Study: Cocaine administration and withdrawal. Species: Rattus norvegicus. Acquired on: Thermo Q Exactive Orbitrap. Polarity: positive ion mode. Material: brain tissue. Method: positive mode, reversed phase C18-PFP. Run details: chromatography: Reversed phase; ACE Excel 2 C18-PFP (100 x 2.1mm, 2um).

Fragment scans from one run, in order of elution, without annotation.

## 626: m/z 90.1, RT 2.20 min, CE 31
60.1 4 | 61.4 61 | 62.1 56 | 72.1 100 | 72.8 10

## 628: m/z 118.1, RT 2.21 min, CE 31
72.1 100

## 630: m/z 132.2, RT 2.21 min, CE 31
86.1 100

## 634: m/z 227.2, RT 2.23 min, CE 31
100.1 6 | 117.2 2 | 209.2 100 | 210.2 3

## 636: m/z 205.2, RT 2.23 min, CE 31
188.1 100

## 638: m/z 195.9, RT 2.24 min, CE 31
164.0 100 | 177.1 3 | 178.1 4

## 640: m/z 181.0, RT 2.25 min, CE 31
121.2 3 | 123.1 5 | 132.2 4 | 133.2 64 | 134.1 100 | 135.2 26 | 137.2 2 | 138.1 6 | 145.1 2 | 149.0 69 | 152.1 4 | 153.1 4 | 160.9 3 | 162.1 9 | 163.1 27 | 164.2 5

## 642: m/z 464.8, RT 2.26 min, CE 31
161.1 4 | 189.1 9 | 286.2 4 | 317.2 3 | 395.3 6 | 396.0 3 | 400.4 3 | 401.8 2 | 409.3 4 | 438.1 5 | 444.2 100 | 446.4 9 | 447.3 6 | 452.8 27 | 453.6 3 | 457.3 2

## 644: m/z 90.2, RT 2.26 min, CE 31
58.2 2 | 60.4 10 | 61.4 29 | 62.1 78 | 72.1 100 | 73.2 3 | 90.2 6

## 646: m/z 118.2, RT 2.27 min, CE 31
72.1 100

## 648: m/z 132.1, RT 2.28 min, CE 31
86.1 100

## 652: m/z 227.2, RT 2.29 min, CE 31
100.2 6 | 209.2 100 | 210.2 3
